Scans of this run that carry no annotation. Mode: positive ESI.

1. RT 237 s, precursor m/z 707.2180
176.0372 15
177.0558 100
207.0638 88
208.0951 15
321.0927 21
328.1866 21
332.1065 16
332.6936 16
430.1369 17
441.0005 18
469.0433 16
505.5898 16
534.3197 16
543.2200 15

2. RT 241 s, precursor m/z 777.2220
109.0296 12
137.1021 13
207.0653 60
208.0678 18
228.1229 11
278.0820 11
288.0681 12
291.0548 12
435.1190 13
456.1661 12
463.0912 12
553.1508 100
554.1539 27
555.1544 15

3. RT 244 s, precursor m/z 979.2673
116.1517 15
177.0532 15
207.0637 13
286.2930 14
287.0565 100
288.0600 20
337.1902 18
449.1059 36
554.1575 17
575.2050 15
817.2205 30
922.0112 34
923.1471 13
979.2650 20

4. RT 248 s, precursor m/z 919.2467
128.0984 23
250.0067 29
287.0523 100
288.0739 43
318.1681 24
449.1066 66
455.0844 26
492.3495 24
581.2397 24
591.1996 24
757.1895 31
757.2274 44
758.1885 25
919.2390 81

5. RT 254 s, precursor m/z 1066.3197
147.0425 12
178.0580 6
299.0574 10
317.0652 100
317.1073 5
318.0716 18
319.0712 6
416.1064 6
418.1182 6
461.1274 9
479.1125 7
578.1636 9
886.2489 10
1048.3035 10

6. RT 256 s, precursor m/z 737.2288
147.0400 4
175.0385 11
176.0584 3
207.0645 100
208.0676 16
225.0736 7
291.0843 4
299.0538 4
333.1003 3
351.1095 15
352.1117 6
369.1180 14
370.1174 8
371.1221 5

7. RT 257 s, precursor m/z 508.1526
84.0837 4
87.0940 4
95.0502 4
115.0575 6
175.0497 4
245.0498 4
312.1066 6
331.0741 7
346.1017 100
347.1022 33
347.1954 6
348.1006 13
349.0978 4
388.1129 5

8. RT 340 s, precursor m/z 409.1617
95.0715 13
141.0192 15
168.9755 17
211.9324 13
228.1533 14
228.9887 13
230.0910 13
232.0096 13
291.0281 19
319.1725 17
329.1359 16
333.1329 14
335.0367 14
409.1609 100

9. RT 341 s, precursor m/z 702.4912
93.0013 4
149.9688 3
217.1362 5
280.2550 3
288.2903 100
288.3601 3
289.2938 31
298.2680 5
316.2838 24
317.2850 5
409.1591 9
425.2290 3
437.1904 4
468.0369 3

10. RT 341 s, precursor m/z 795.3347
121.0658 8
129.1333 4
245.1962 5
249.1131 4
281.1603 4
304.8928 3
360.3104 3
380.2447 4
409.1627 100
410.1660 40
410.3225 4
411.1688 11
419.0131 4
535.1844 4

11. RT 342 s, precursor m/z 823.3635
153.0615 8
187.0630 10
209.1720 9
307.1182 8
407.2520 9
409.1616 64
409.2120 12
410.1644 20
420.2371 9
437.1939 100
437.2962 9
438.1983 18
526.7610 8
643.9659 8

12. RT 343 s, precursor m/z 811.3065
125.0014 6
221.1103 6
240.0686 6
275.1827 5
335.0219 6
338.9080 5
409.1590 7
410.1709 12
425.1349 100
426.1412 18
427.1326 7
428.1352 18
465.1170 5
571.1599 5

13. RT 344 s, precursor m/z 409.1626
147.0755 8
152.0131 8
163.1099 8
221.0364 7
222.0986 8
241.0984 8
250.1010 7
256.0554 7
261.1122 7
263.0978 8
319.2717 7
330.7460 7
349.2801 8
409.1617 100

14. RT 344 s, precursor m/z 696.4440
87.0977 8
211.0563 7
214.1750 7
227.1094 7
274.0528 9
311.1898 7
348.1888 7
409.1627 100
410.1631 46
411.1675 7
411.2548 8
417.5128 7
437.1923 23
562.2400 9

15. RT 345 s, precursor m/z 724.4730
80.9491 5
189.0638 5
273.1486 6
308.0907 5
328.1734 6
337.2377 5
338.2277 5
382.0374 5
409.1581 10
411.2248 5
415.1603 5
437.1951 100
438.1961 18
439.1940 11

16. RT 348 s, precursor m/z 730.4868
129.0971 12
171.1140 11
260.1272 11
281.2569 12
288.2825 11
298.2696 36
309.1979 11
316.2831 100
318.2959 13
413.1258 11
419.2430 18
437.1951 22
567.3754 11
626.3273 12

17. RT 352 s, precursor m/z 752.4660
158.0811 7
238.1354 7
295.3029 7
316.2827 9
336.9277 6
337.2294 8
338.2335 7
338.2652 9
355.2444 6
359.0438 7
437.1955 100
438.1930 35
439.1965 17
527.1033 7

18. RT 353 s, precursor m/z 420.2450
102.0928 30
105.0361 30
116.0361 32
122.0587 31
161.1282 29
171.1166 31
211.1661 36
226.1369 31
241.9542 28
267.0495 28
271.0534 29
329.0276 44
338.2607 31
420.2437 100

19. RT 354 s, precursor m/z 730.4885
262.2566 3
280.2669 9
298.2736 12
299.2737 4
316.2852 100
317.2886 30
318.2929 5
335.2160 4
337.2308 4
338.2628 3
419.2428 19
420.2487 4
438.1986 5
439.1953 3

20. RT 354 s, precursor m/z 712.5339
155.1219 5
174.0938 6
201.8177 5
280.2657 11
282.0710 5
283.0433 6
298.2735 20
299.2735 7
301.2765 5
316.2847 100
317.2900 41
318.2905 10
398.0859 5
437.1881 9

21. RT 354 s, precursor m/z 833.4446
184.0709 19
316.2788 14
338.2754 11
377.1849 11
419.2415 13
420.2581 19
421.2435 13
437.1932 100
438.1942 37
439.2026 14
442.1552 11
573.4766 12
574.4714 13
661.9672 11

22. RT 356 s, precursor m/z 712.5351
113.0979 13
201.8543 9
287.0013 9
287.0588 13
316.1398 9
316.2836 100
317.2899 16
337.2325 12
339.2693 12
367.9574 8
404.0452 9
437.1981 10
524.7829 8
628.3438 9

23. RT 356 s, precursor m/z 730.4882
245.2216 2
280.2649 4
298.2747 13
299.2733 4
316.2848 100
317.2875 22
318.2895 2
337.2292 3
419.2371 2

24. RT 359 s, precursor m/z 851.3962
120.0857 8
121.0898 7
135.0815 6
187.0738 8
241.1046 5
338.2723 6
339.2611 11
413.0299 6
431.5276 6
437.1918 100
438.1949 40
439.2005 8
455.1862 6
495.1543 7

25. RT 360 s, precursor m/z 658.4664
156.1634 5
214.0093 5
244.2629 100
245.2673 28
246.2648 6
294.1765 6
316.2836 11
317.3000 5
338.2629 5
339.2636 19
340.2729 9
438.1992 5
448.2065 5
520.2388 5

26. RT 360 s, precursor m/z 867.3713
120.0835 7
215.1653 8
257.0998 7
299.0550 7
316.2862 14
437.1957 18
453.1669 100
453.3855 7
454.1711 13
455.1670 14
492.1466 8
552.1251 10
572.1531 8
648.6958 7

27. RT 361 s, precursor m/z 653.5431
102.8655 5
199.1690 5
233.8875 6
236.1456 5
280.2587 10
299.2565 6
316.2819 15
337.2355 11
338.2664 100
339.2654 22
437.1933 27
438.1915 5
470.9095 5
525.3019 5

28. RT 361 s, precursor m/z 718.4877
119.0858 6
122.0784 8
204.9187 5
250.2582 6
304.0775 6
304.2838 100
305.2868 20
307.1982 5
316.2850 12
338.2758 5
437.1925 23
451.1367 5
520.2275 6
575.5007 5

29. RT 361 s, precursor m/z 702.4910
268.2039 5
268.2639 28
269.2667 6
286.2739 33
287.2782 13
288.2899 100
289.2946 15
290.2916 6
298.2799 7
316.2824 11
372.2364 5
437.1895 9
473.1899 5
573.1141 5

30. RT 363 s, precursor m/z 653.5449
84.0837 8
110.0679 8
164.9175 9
244.2546 22
248.1744 9
260.1235 11
316.2845 17
337.2371 15
338.2659 100
339.2574 19
340.2529 17
437.1906 42
438.1954 10
499.6942 8

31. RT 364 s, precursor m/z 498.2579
85.0617 7
95.0870 8
119.0836 6
137.0789 6
164.9404 8
195.0019 100
206.1042 7
247.0766 7
265.0069 6
288.2269 7
304.2628 13
305.2757 9
435.8909 7
437.1939 19

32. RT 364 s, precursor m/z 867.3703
136.0753 6
187.0684 6
304.2594 6
344.2547 6
437.1909 14
438.1954 14
453.1684 100
453.2750 6
454.1700 70
455.1655 8
471.3712 7
551.1377 9
607.6685 7
863.5347 7

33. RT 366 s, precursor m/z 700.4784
110.0596 5
119.0888 6
268.2631 73
269.2675 23
286.2728 100
287.0505 5
287.2756 15
288.2875 32
289.2936 8
316.2837 16
437.1914 18
438.1935 14
514.2266 8
521.2371 6

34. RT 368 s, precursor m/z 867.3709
339.2522 4
412.9682 3
420.0431 4
437.1918 13
438.1907 4
443.8747 4
453.1682 100
454.1693 16
454.2544 4
455.1699 15
473.1554 3
536.2057 4
541.3040 3
584.7458 4

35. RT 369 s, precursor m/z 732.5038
135.0821 3
282.2786 8
298.2780 4
300.2904 9
301.2907 5
316.2852 15
316.3211 40
317.2875 5
317.3214 12
318.3001 100
319.3029 19
320.3059 3
437.1935 39
438.1964 12

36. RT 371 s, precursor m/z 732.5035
282.2773 10
283.2881 3
298.2720 2
300.2888 19
302.2880 2
316.2828 9
316.3203 43
317.3230 17
318.3001 100
319.3031 24
320.3055 2
415.2148 2
437.1934 24
438.1965 5

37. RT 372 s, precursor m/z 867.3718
437.1964 3
453.1683 100
454.1705 18
455.1682 12

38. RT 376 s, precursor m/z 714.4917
111.0441 13
119.0837 22
175.1158 10
250.2490 11
280.2624 62
281.2629 37
282.2792 37
282.3115 12
283.2860 15
298.2752 10
300.2888 100
301.2928 36
380.2178 10
437.1889 18

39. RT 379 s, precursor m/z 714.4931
110.0867 14
195.0027 13
280.2674 19
281.2719 14
282.2789 59
283.2890 13
300.2895 100
301.2943 18
337.2306 20
361.2343 19
415.0494 13
437.1949 17
472.9480 14
575.4997 13

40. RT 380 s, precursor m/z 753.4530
132.1048 18
263.1335 14
318.2967 18
318.9203 14
334.2185 14
337.2325 17
339.2583 36
383.1380 12
437.1935 100
437.2685 21
438.1935 33
438.2973 13
439.1907 16
498.2202 19

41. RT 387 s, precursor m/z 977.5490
316.3233 19
358.2083 24
471.3021 22
507.2685 16
618.3457 17
620.3381 18
652.3250 16
688.2016 16
802.4745 15
830.4872 20
831.4951 16
864.4647 20
865.4760 23
977.5519 100

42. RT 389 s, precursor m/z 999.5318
266.2343 9
311.1268 11
493.1188 12
546.7602 12
622.3478 8
647.3742 10
795.9085 9
935.5386 38
936.5475 15
937.5179 9
977.5643 9
978.5541 14
979.5665 16
999.5317 100

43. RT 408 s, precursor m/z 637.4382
137.0975 12
145.0462 12
225.1812 12
269.2388 15
300.2846 24
319.2251 24
338.1771 15
338.2655 23
341.2070 100
342.2006 36
343.1892 12
344.3140 12
359.1458 12
365.2621 14

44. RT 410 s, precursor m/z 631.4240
207.0949 11
261.1030 11
319.2230 43
333.2048 48
335.1894 88
336.1916 21
336.2211 23
337.0984 13
337.1927 28
337.2250 26
337.2716 14
338.2676 18
353.1991 100
354.2029 44

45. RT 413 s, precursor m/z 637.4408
228.9225 7
252.8561 7
267.1300 6
300.2855 7
319.2209 26
327.3099 6
338.1718 8
338.2656 19
339.1854 9
339.2619 8
341.2040 100
342.2093 34
343.1796 6
343.2193 13

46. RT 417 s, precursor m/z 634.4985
275.1861 8
319.2283 31
320.2168 9
321.2382 19
322.2408 9
335.1850 10
335.2232 14
336.1871 12
337.2077 10
338.2664 100
339.2663 21
355.2092 9
363.2100 11
365.2671 12

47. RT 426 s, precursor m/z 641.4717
193.7917 2
317.2094 9
321.2388 4
322.2711 6
327.3390 2
341.2076 3
343.2219 53
344.2561 100
344.3047 4
345.2610 24
346.0153 2
346.2065 2
346.2586 4
349.2311 3

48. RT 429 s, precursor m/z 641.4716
317.2080 3
321.2400 4
322.2731 2
343.2213 28
344.2560 100
345.2585 20
346.2597 2

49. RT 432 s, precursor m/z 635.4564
317.2096 12
319.1933 11
321.2376 14
335.1257 14
335.2165 11
335.2579 9
336.2714 9
337.2059 58
339.1899 12
344.2555 14
355.2155 100
356.2166 26
365.2649 19
367.2844 12

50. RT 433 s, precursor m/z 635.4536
321.2400 33
335.1280 21
335.2174 32
336.1363 19
337.2040 68
338.2073 21
338.2666 28
341.2144 21
344.2569 33
355.2147 100
356.2206 28
365.1348 23
365.2654 35
366.2637 19

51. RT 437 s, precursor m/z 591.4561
192.1098 13
279.1555 13
279.2274 20
291.1925 35
291.2301 15
293.1716 14
293.2075 100
294.2137 28
294.2382 31
295.2446 15
317.2051 14
319.2244 37
321.2393 62
322.2430 42

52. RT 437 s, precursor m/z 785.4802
104.1111 11
121.0657 11
140.0646 12
143.9589 12
184.0735 99
343.2135 12
343.3133 11
441.3275 11
486.2024 11
487.2319 100
488.2339 32
491.2363 11
564.1691 11
688.5516 12

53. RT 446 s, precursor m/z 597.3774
199.1158 4
244.2105 5
279.2274 5
280.2357 6
301.1407 37
302.1422 12
319.2236 100
319.2714 4
320.2270 26
321.2392 5
346.2481 4
375.2477 4
595.3830 66
595.4524 7

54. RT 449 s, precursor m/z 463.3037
112.0489 9
120.0814 4
149.0985 4
156.0731 7
169.0994 5
179.1446 4
186.0899 8
199.0970 4
229.1540 4
279.0310 4
337.1621 6
378.1989 6
416.3560 4
463.3034 100

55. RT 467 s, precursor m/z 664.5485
135.0063 6
236.1764 6
310.6960 6
319.2295 6
321.2390 53
322.2422 32
340.9388 6
349.2397 6
350.2720 11
363.1616 6
365.2603 11
366.2974 100
367.2987 35
476.1570 6

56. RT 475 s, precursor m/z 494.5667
80.9475 10
88.0970 12
89.1074 16
117.0794 14
138.1379 11
166.0993 13
168.0855 12
179.0067 11
237.1621 11
265.2697 12
303.1707 11
339.8793 11
358.2652 11
494.5667 100

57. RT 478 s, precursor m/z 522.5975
122.0719 11
194.0878 9
197.0762 10
233.1520 14
237.0783 13
271.2761 9
280.2611 15
283.2675 10
293.2042 14
311.2602 12
341.3092 13
347.2290 11
349.1689 12
522.5946 100

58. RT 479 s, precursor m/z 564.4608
88.0763 12
133.1257 14
221.1158 13
239.1701 11
270.2777 73
271.2828 11
303.2704 11
321.2053 15
321.2709 14
322.2050 15
322.2907 12
335.2548 14
343.2251 18
564.4614 100

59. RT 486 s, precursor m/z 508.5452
95.0870 13
125.0903 11
144.1117 13
147.0449 13
163.1125 11
165.1166 12
210.1361 13
224.1147 11
258.2844 22
278.8452 12
301.2143 13
376.8258 14
428.3211 11
508.5447 100

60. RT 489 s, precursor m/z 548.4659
95.0893 11
119.0846 11
161.0625 11
219.1741 55
220.1730 17
259.1670 11
270.2784 51
270.3121 23
271.2824 17
271.3192 15
273.1255 11
279.2288 11
306.2198 13
548.4662 100

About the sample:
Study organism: Homo sapiens
Instrument: maXis
Study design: Co-cultures of cystic fibrosis sputum samples with fermented food samples were grown in the WinCF system. Designs include fermented foods alone, sputum alone, sputum with food, and fermented foods at varying pH.
Run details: material: fermented food; food sample: FF12
Project: CF Sputum vs. Food
